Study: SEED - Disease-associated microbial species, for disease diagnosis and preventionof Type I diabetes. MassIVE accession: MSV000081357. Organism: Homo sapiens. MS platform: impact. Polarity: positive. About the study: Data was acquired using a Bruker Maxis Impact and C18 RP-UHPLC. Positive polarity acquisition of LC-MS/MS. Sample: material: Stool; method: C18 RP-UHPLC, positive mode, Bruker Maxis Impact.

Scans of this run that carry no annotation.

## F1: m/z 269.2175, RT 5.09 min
SMALL PEAKS [below 8%]	219.096 135.117
MID-SIZE PEAKS [8-33%]	237.105 249.152 107.088 95.089 215.028 149.136 249.238 197.019 147.118 93.072 121.103 105.037 105.072 133.104 119.090
BIG PEAKS [above 33% of base peak]	267.162

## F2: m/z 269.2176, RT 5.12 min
SMALL PEAKS [below 8%]	201.087 107.090 147.120 149.063 219.096 194.067 79.058
MID-SIZE PEAKS [8-33%]	237.107 249.152 215.027 135.120 107.049 95.088 247.089 105.035 93.071 197.018
BIG PEAKS [above 33% of base peak]	267.162

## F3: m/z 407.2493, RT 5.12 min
SMALL PEAKS [below 8%]	237.108 105.035 391.346 333.211 405.320 387.214 243.068 259.093 107.088 247.090 219.095 295.233 261.108 333.182
MID-SIZE PEAKS [8-33%]	405.235 114.067 405.277
BIG PEAKS [above 33% of base peak]	407.250

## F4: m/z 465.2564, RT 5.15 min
SMALL PEAKS [below 8%]	347.159 121.104 172.136 367.175 149.023
MID-SIZE PEAKS [8-33%]	149.064 180.107 281.230 462.299 417.167 446.339 170.123 128.146 403.183
BIG PEAKS [above 33% of base peak]	465.256 245.085 463.276 463.249

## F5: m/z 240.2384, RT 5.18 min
SMALL PEAKS [below 8%]	95.087 189.046 77.040 95.051 164.084 215.030 149.065 207.054 238.243 173.051 201.047 107.088 165.100
MID-SIZE PEAKS [8-33%]	240.239 163.079 106.038 139.019
BIG PEAKS [above 33% of base peak]	105.036

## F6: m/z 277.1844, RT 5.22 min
SMALL PEAKS [below 8%]	274.281 216.950 81.073 135.120 95.085 79.057 121.030 199.071 245.079 169.025
MID-SIZE PEAKS [8-33%]	234.957 275.285 252.972 107.088 91.056 275.166 93.073
BIG PEAKS [above 33% of base peak]	277.185

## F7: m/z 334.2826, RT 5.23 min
SMALL PEAKS [below 8%]	150.068 317.219 332.264 135.120 81.073 243.098 165.058 166.065 317.267 291.286 95.088 121.030 121.103
MID-SIZE PEAKS [8-33%]	105.036 319.284 80.052
BIG PEAKS [above 33% of base peak]	334.283 149.064

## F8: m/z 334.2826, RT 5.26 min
SMALL PEAKS [below 8%]	332.263 107.088 195.104 215.028 135.084 133.104 97.104 197.014 317.217 145.106 135.118 95.088
MID-SIZE PEAKS [8-33%]	319.281 150.067 80.051
BIG PEAKS [above 33% of base peak]	149.064 334.282 105.036

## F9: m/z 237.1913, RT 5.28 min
SMALL PEAKS [below 8%]	133.105 234.955 131.003 91.058 77.040 207.062 93.073 215.028 123.119 149.018 197.013 201.048 95.087
MID-SIZE PEAKS [8-33%]	163.081 105.073 95.052 109.104
BIG PEAKS [above 33% of base peak]	105.036

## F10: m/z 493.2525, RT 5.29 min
SMALL PEAKS [below 8%]	491.274 249.116 490.350 305.145 233.086 109.103 245.148 421.182 261.113 403.159 263.089 107.088 490.273 337.214 125.099 245.075
MID-SIZE PEAKS [8-33%]	491.310
BIG PEAKS [above 33% of base peak]	493.253

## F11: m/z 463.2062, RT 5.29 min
SMALL PEAKS [below 8%]	233.084 461.345 261.118 348.120 461.190 460.275 317.180 125.099 170.122 391.121 227.136 133.103 180.110 107.089 371.227
MID-SIZE PEAKS [8-33%]	347.119 461.292
BIG PEAKS [above 33% of base peak]	463.204

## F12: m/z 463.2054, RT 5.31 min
SMALL PEAKS [below 8%]	461.261 461.299 461.346 348.121 233.084 280.197 261.119 460.286 461.194 125.099 243.093 445.312 407.246 415.161 189.117 391.122
MID-SIZE PEAKS [8-33%]	347.121
BIG PEAKS [above 33% of base peak]	463.205

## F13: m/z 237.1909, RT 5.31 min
SMALL PEAKS [below 8%]	133.105 119.089 197.020 124.116 107.089 106.040 227.066 234.959 93.068 95.053 105.071 123.045 215.024
MID-SIZE PEAKS [8-33%]	163.080 151.115 81.072 189.045
BIG PEAKS [above 33% of base peak]	105.036

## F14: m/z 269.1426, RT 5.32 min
SMALL PEAKS [below 8%]	215.033 245.074 95.088 91.056 93.072 247.087 128.992 109.104 121.102 105.073 97.066 141.127 169.074 181.063
MID-SIZE PEAKS [8-33%]	249.152 151.116 105.035
BIG PEAKS [above 33% of base peak]	267.163

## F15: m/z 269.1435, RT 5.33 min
SMALL PEAKS [below 8%]	128.991 95.088 149.064 157.021 231.093 250.188 245.074 133.106 161.135 197.058 215.030
MID-SIZE PEAKS [8-33%]	249.153 269.143 107.088 131.091 105.036 197.019
BIG PEAKS [above 33% of base peak]	267.165

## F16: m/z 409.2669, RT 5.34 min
SMALL PEAKS [below 8%]	269.143 389.232 365.171 407.335 369.203 391.257 367.167 263.088 114.071 337.224 119.089 83.088 385.160 351.192 364.170
MID-SIZE PEAKS [8-33%]	407.252 180.106
BIG PEAKS [above 33% of base peak]	409.266

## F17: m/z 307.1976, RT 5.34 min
MID-SIZE PEAKS [8-33%]	229.089 161.065 305.179 245.078 130.044 267.107 147.085 179.090 117.072
BIG PEAKS [above 33% of base peak]	162.072 147.048 235.081 207.087 137.063 107.051 133.068 105.073 307.195

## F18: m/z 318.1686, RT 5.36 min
SMALL PEAKS [below 8%]	120.085 121.093 240.066 225.067 243.080 158.989 212.244 198.086
MID-SIZE PEAKS [8-33%]	224.065 206.054 149.064 181.111 105.037 177.003 138.096 150.066
BIG PEAKS [above 33% of base peak]	180.107 242.077

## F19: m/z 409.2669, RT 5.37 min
SMALL PEAKS [below 8%]	168.109 353.214 391.336 371.221 407.339 389.233 367.185 335.202 224.066 242.078 385.204 369.207 390.236 245.088 406.326
MID-SIZE PEAKS [8-33%]	407.249 180.107
BIG PEAKS [above 33% of base peak]	409.266

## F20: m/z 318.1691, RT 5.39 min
SMALL PEAKS [below 8%]	181.112 105.037 177.004 120.084 138.096 162.097 121.092 180.076 243.078 234.121 152.044 225.068
MID-SIZE PEAKS [8-33%]	224.065 149.064 206.055 150.068
BIG PEAKS [above 33% of base peak]	180.107 242.076

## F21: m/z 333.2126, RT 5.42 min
SMALL PEAKS [below 8%]	93.070 121.103 225.070 109.105 319.280
MID-SIZE PEAKS [8-33%]	219.060 333.214 105.035 237.071 331.200 201.049 317.216 150.067 207.059 135.119 95.088 167.065
BIG PEAKS [above 33% of base peak]	149.064

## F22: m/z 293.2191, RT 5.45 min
SMALL PEAKS [below 8%]	107.052 215.029 145.106 149.101 234.229 121.105 93.073 95.088 135.120
MID-SIZE PEAKS [8-33%]	225.210 154.126 151.117 81.072 91.056 107.088 131.091 105.071
BIG PEAKS [above 33% of base peak]	224.208

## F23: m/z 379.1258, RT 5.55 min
SMALL PEAKS [below 8%]	332.319 159.118 105.037 245.078 121.106 109.104 147.120 135.121 149.062 306.308 229.095 95.087 353.204 355.248
MID-SIZE PEAKS [8-33%]	377.241 305.305 377.326
BIG PEAKS [above 33% of base peak]	379.125

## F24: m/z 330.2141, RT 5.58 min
SMALL PEAKS [below 8%]	328.264 109.104 121.105 95.090 133.104 277.228 105.073 125.102 137.102 127.112 150.068 159.118 93.071 119.089
MID-SIZE PEAKS [8-33%]	105.037 81.072
BIG PEAKS [above 33% of base peak]	330.214 149.065

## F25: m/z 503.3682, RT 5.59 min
SMALL PEAKS [below 8%]	261.118 501.293 399.164 417.175 435.185 267.167 233.085 388.256 500.304 277.012 400.169 433.278 155.111 443.258 262.123 265.148
MID-SIZE PEAKS [8-33%]	501.352
BIG PEAKS [above 33% of base peak]	503.369

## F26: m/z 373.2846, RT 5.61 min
SMALL PEAKS [below 8%]	355.278 185.137 199.154 149.137 119.090 159.122 81.072 215.186 107.089 105.036
MID-SIZE PEAKS [8-33%]	145.105 149.064 353.212 371.224 309.269 147.121 335.199
BIG PEAKS [above 33% of base peak]	371.287

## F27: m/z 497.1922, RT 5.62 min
SMALL PEAKS [below 8%]	261.117 382.109 234.089 133.088 495.319 157.088 177.118 89.063 305.109 283.179 111.120 262.116 383.103 494.298 375.149
MID-SIZE PEAKS [8-33%]	233.085 381.106
BIG PEAKS [above 33% of base peak]	497.192

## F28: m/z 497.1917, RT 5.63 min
SMALL PEAKS [below 8%]	382.108 261.118 234.089 495.305 133.089 277.074 305.105 89.062 283.185 495.351 157.088 177.117 463.374 383.113 123.121
MID-SIZE PEAKS [8-33%]	233.085 381.106
BIG PEAKS [above 33% of base peak]	497.192

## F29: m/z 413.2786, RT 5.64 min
SMALL PEAKS [below 8%]	351.194 353.209 369.206 371.220 411.237 410.274 411.272 335.198 245.075 354.216 373.237 247.094 411.324 352.201 109.103 392.765 231.093
BIG PEAKS [above 33% of base peak]	413.279

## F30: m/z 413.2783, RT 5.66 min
SMALL PEAKS [below 8%]	371.221 411.270 369.204 351.193 353.209 247.094 411.230 251.126 259.098 335.201 149.100 229.084 263.089 145.104 261.112 233.079 147.120
BIG PEAKS [above 33% of base peak]	413.279

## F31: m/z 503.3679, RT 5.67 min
SMALL PEAKS [below 8%]	501.297 399.160 261.116 417.176 435.182 500.323 267.165 317.181 345.213 501.206 500.222 125.099 418.177 83.088 371.223 245.076
MID-SIZE PEAKS [8-33%]	501.352
BIG PEAKS [above 33% of base peak]	503.368

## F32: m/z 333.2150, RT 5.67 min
SMALL PEAKS [below 8%]	250.946 107.088 245.079 121.105 133.105 99.086 229.082 214.924 237.071 215.028 217.079
MID-SIZE PEAKS [8-33%]	105.037 333.215 150.066 331.197 125.100 93.073
BIG PEAKS [above 33% of base peak]	149.065

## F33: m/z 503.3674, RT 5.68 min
SMALL PEAKS [below 8%]	261.114 317.183 399.166 417.175 233.087 435.186 345.216 267.163 500.368 121.104 381.151 493.319 135.119 485.351 107.085 89.062
MID-SIZE PEAKS [8-33%]	501.352
BIG PEAKS [above 33% of base peak]	503.369

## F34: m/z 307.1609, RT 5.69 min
MID-SIZE PEAKS [8-33%]	217.084 189.050 235.091 171.037 107.087 285.109 207.063 97.103 93.072 291.206 149.019 148.080 199.065 201.050 79.058
BIG PEAKS [above 33% of base peak]	245.076 227.067 263.087

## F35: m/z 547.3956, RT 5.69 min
SMALL PEAKS [below 8%]	233.085 338.120 544.351 261.119 335.229 307.198 307.162 339.125 191.110 335.196 527.301 267.164 544.308 357.213 487.315
MID-SIZE PEAKS [8-33%]	545.373 337.113
BIG PEAKS [above 33% of base peak]	547.395

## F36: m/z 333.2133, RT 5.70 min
SMALL PEAKS [below 8%]	250.944 150.069 261.109 105.072 247.087 121.102 257.114 107.089 197.020 181.063 135.084 93.073 133.107 192.145
MID-SIZE PEAKS [8-33%]	333.213 105.036 331.210
BIG PEAKS [above 33% of base peak]	149.064

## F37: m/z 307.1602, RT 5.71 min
SMALL PEAKS [below 8%]	229.085 151.116 79.054
MID-SIZE PEAKS [8-33%]	189.050 217.082 235.096 209.057 107.089 137.065 199.070 307.161 228.069 207.059 305.178 171.040
BIG PEAKS [above 33% of base peak]	245.077 227.065 263.089

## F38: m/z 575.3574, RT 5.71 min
MID-SIZE PEAKS [8-33%]	387.250 171.106 365.146 245.146 369.239 338.118 573.317 228.139 557.345 573.363 415.245 572.372 363.224
BIG PEAKS [above 33% of base peak]	337.114 261.117 227.135 189.119 125.101

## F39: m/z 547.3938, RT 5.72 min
SMALL PEAKS [below 8%]	233.086 338.116 545.297 261.114 544.335 337.246 544.389 259.148 249.156 125.100 89.061 107.090 305.185 245.146 175.104
MID-SIZE PEAKS [8-33%]	545.375 337.115
BIG PEAKS [above 33% of base peak]	547.395

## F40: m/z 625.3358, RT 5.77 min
SMALL PEAKS [below 8%]	478.004 558.033 211.100 438.231 393.981 227.133 456.003 476.006 331.966 541.022 413.991 189.117 415.986
MID-SIZE PEAKS [8-33%]	623.049 540.021 437.227
BIG PEAKS [above 33% of base peak]	622.047 625.337

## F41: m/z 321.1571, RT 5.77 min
MID-SIZE PEAKS [8-33%]	227.065 123.121 97.104 189.049 171.039 215.032 107.088 125.099 178.089 319.195 155.037 179.076 195.108 209.056 197.016 261.115
BIG PEAKS [above 33% of base peak]	245.077 263.089

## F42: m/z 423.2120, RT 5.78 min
SMALL PEAKS [below 8%]	263.086 402.349 420.293 245.077 403.349 247.092 421.361 275.087 109.104 227.070 243.098 83.088 119.088 121.106 149.098 133.106
MID-SIZE PEAKS [8-33%]	421.269
BIG PEAKS [above 33% of base peak]	423.211

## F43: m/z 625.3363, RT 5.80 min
SMALL PEAKS [below 8%]	478.004 211.101 438.230 558.030 227.135 476.006 393.983 456.000 415.243 413.989 415.984 337.115 623.390
MID-SIZE PEAKS [8-33%]	623.049 437.227 540.021
BIG PEAKS [above 33% of base peak]	622.046 625.338

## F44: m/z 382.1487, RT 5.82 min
MID-SIZE PEAKS [8-33%]	380.346 335.154 379.297 245.079 369.213 247.091 261.098 259.095 227.066 379.261 147.121 163.121 293.218 107.089 263.087
BIG PEAKS [above 33% of base peak]	213.044 382.146 379.343

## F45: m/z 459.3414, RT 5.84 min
SMALL PEAKS [below 8%]	369.206 247.094 351.196 371.224 387.217 335.279 149.063 353.209 229.083 372.231 121.104 245.079 97.102 147.120 231.096 133.089
BIG PEAKS [above 33% of base peak]	459.343 457.326

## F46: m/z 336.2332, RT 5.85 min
MID-SIZE PEAKS [8-33%]	105.036 215.029 95.088 81.071 294.254 247.093 229.083 287.127 231.096 189.052 259.176 211.071 334.223 222.196 231.061 261.105 195.104
BIG PEAKS [above 33% of base peak]	336.232

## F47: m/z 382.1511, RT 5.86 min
MID-SIZE PEAKS [8-33%]	335.159 379.344 293.218 379.255 259.101 121.104 197.018 380.258 123.122 379.292 371.228 109.101 107.088 247.087 355.192 259.180
BIG PEAKS [above 33% of base peak]	213.043 382.146

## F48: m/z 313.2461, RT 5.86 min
SMALL PEAKS [below 8%]	277.224 147.120 150.066 119.089 151.118 135.085 91.057 121.104
MID-SIZE PEAKS [8-33%]	109.104 107.088 133.105 179.149 295.237 93.072 81.072 137.100
BIG PEAKS [above 33% of base peak]	149.064 105.037

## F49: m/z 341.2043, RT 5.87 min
SMALL PEAKS [below 8%]	269.145 245.078 299.165 243.093 335.199 107.089 139.117 217.086 155.113
MID-SIZE PEAKS [8-33%]	317.174 95.088 339.254 285.140 259.176 119.091
BIG PEAKS [above 33% of base peak]	341.203 163.080 105.037

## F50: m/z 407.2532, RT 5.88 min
SMALL PEAKS [below 8%]	359.230 263.090 214.972 232.983
MID-SIZE PEAKS [8-33%]	369.208 201.151 229.081 365.176 351.197 247.096 127.116 367.187 377.249 105.038 341.145
BIG PEAKS [above 33% of base peak]	407.253 405.238 209.087

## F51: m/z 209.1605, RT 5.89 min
SMALL PEAKS [below 8%]	79.056 77.042 171.039 155.042 193.128 95.050 106.040 105.073 119.088 153.097
MID-SIZE PEAKS [8-33%]	194.136 149.065 179.113 84.962 174.988 107.088
BIG PEAKS [above 33% of base peak]	209.160 105.038

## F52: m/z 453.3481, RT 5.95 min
SMALL PEAKS [below 8%]	121.106 275.208 149.137 133.106 247.175 221.162 215.031 261.193
MID-SIZE PEAKS [8-33%]	105.037 334.110 339.281 195.144 135.121 215.187 161.139
BIG PEAKS [above 33% of base peak]	357.291 149.065 358.296

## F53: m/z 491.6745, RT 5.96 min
SMALL PEAKS [below 8%]	267.065 150.069 179.009 106.041 345.078 372.098 160.998
MID-SIZE PEAKS [8-33%]	371.095 335.113 215.031 389.106 476.129 285.076 197.020
BIG PEAKS [above 33% of base peak]	334.110 149.066 105.037 475.125

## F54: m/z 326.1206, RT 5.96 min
SMALL PEAKS [below 8%]	106.042 268.276 181.042 303.083 207.057 95.053 200.056 269.099 77.042 226.074 201.053 251.084 227.067
MID-SIZE PEAKS [8-33%]	199.053 150.069 225.071
BIG PEAKS [above 33% of base peak]	149.066 105.037

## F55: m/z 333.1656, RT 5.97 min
SMALL PEAKS [below 8%]	215.031 197.020 179.009 106.041 160.997 95.053 285.076
MID-SIZE PEAKS [8-33%]	150.069
BIG PEAKS [above 33% of base peak]	149.066 105.038

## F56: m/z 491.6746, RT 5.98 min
SMALL PEAKS [below 8%]	197.020 267.065 150.069 179.009 345.079 106.041 372.098 273.089
MID-SIZE PEAKS [8-33%]	371.095 335.113 215.032 476.128 389.106 285.076
BIG PEAKS [above 33% of base peak]	334.110 149.066 105.038 475.125

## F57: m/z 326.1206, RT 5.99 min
SMALL PEAKS [below 8%]	95.053 106.042 181.041 303.084 207.060 200.055 268.275 163.032 201.051 226.073 304.083 251.086 77.041
MID-SIZE PEAKS [8-33%]	199.053 150.069 225.070
BIG PEAKS [above 33% of base peak]	149.066 105.038

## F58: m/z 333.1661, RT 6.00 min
SMALL PEAKS [below 8%]	215.031 197.020 179.009 106.041 160.997 95.052
MID-SIZE PEAKS [8-33%]	150.069
BIG PEAKS [above 33% of base peak]	149.066 105.038

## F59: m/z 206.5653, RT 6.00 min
SMALL PEAKS [below 8%]	166.005 181.009 184.014 135.092
MID-SIZE PEAKS [8-33%]	95.053 106.040 77.042 198.022
BIG PEAKS [above 33% of base peak]	197.021 179.010 105.040 160.996

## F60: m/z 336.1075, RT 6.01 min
SMALL PEAKS [below 8%]	285.076 151.072 267.065 95.052 216.035 233.043 77.041 198.022 219.025 249.053
MID-SIZE PEAKS [8-33%]	179.009 150.069 160.998 106.041
BIG PEAKS [above 33% of base peak]	105.038 149.065 215.031 197.020

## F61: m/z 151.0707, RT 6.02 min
SMALL PEAKS [below 8%]	96.056 78.045
MID-SIZE PEAKS [8-33%]	95.053 77.041 149.065 106.042
BIG PEAKS [above 33% of base peak]	105.039

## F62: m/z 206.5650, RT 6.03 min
SMALL PEAKS [below 8%]	106.041 117.005 198.022 56.968 166.000 199.052 184.011 147.989 150.134 201.012 202.023 180.009
MID-SIZE PEAKS [8-33%]	160.998 95.052 77.042
BIG PEAKS [above 33% of base peak]	105.039 197.020 179.008

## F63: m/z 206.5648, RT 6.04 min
SMALL PEAKS [below 8%]	198.022 56.969 106.043 150.990 95.090 184.014 165.997 150.134 147.986 202.023 105.075
MID-SIZE PEAKS [8-33%]	160.998 95.052 77.041 117.006
BIG PEAKS [above 33% of base peak]	105.037 197.019 179.008

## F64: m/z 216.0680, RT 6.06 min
SMALL PEAKS [below 8%]	117.006 106.043 198.022 184.013 56.967 202.020 147.094 161.998 180.011 189.053 187.124 213.085
MID-SIZE PEAKS [8-33%]	160.998 95.052 77.041
BIG PEAKS [above 33% of base peak]	197.019 105.038 179.008

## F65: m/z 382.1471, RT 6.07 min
SMALL PEAKS [below 8%]	355.224 373.239 105.036 359.258 245.076 321.242 217.083 227.067 95.089 285.080 309.237 291.207
MID-SIZE PEAKS [8-33%]	357.262 149.065 165.095 339.247 358.266
BIG PEAKS [above 33% of base peak]	382.147

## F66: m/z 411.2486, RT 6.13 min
SMALL PEAKS [below 8%]	373.241 261.111 371.223 93.073 229.084 233.090 149.064 353.209 409.270 335.204 105.035 173.141 355.229 243.103 285.075 335.160
MID-SIZE PEAKS [8-33%]	247.093
BIG PEAKS [above 33% of base peak]	411.250

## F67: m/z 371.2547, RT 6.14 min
MID-SIZE PEAKS [8-33%]	215.032 125.099 97.104 105.037 227.070 197.019 189.120 369.210 247.095 171.109 355.229 83.088 267.062 107.088
BIG PEAKS [above 33% of base peak]	149.065 369.276 245.080 263.090

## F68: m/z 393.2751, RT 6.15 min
SMALL PEAKS [below 8%]	247.094 371.220 353.214 229.083 245.078 261.111 243.098 337.219 107.088 337.119 335.202 391.211 356.234 336.212
MID-SIZE PEAKS [8-33%]	373.239 391.255 355.228
BIG PEAKS [above 33% of base peak]	393.275

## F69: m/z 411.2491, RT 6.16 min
SMALL PEAKS [below 8%]	371.210 233.084 261.109 337.217 409.273 243.098 353.217 215.031 409.313 133.106 159.123 309.185
MID-SIZE PEAKS [8-33%]	373.239 355.228 247.094 391.249 229.080
BIG PEAKS [above 33% of base peak]	411.251

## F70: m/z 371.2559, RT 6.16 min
MID-SIZE PEAKS [8-33%]	263.090 337.219 125.101 97.106 247.096 261.107 227.065 105.037 309.183 215.025 105.073 369.210 107.090 285.078
BIG PEAKS [above 33% of base peak]	149.066 369.275 355.229 245.078

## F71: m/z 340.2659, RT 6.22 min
SMALL PEAKS [below 8%]	249.072 337.120 227.067 229.090 217.083 245.080 231.100 201.084 233.083
MID-SIZE PEAKS [8-33%]	163.082 338.251 195.143 313.180 109.105 201.051
BIG PEAKS [above 33% of base peak]	338.121 105.037 340.263

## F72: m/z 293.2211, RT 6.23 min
MID-SIZE PEAKS [8-33%]	247.095 149.101 215.033 163.116 197.019 233.081 249.074 95.088 174.997 291.204 131.092 81.037 133.105 231.064 119.090
BIG PEAKS [above 33% of base peak]	293.221 151.117 95.052

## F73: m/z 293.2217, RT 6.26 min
MID-SIZE PEAKS [8-33%]	249.072 215.032 233.078 95.054 247.095 193.010 215.068 197.019 229.083 174.998 231.063 81.037 152.122 105.072 165.136 149.101
BIG PEAKS [above 33% of base peak]	151.117 293.221

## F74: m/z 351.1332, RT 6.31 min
SMALL PEAKS [below 8%]	349.250 349.205 229.082 91.058 105.072 81.072 105.037 347.228 179.149 147.123 95.088 151.121 93.072 330.209 165.094
MID-SIZE PEAKS [8-33%]	311.200 329.213
BIG PEAKS [above 33% of base peak]	351.134
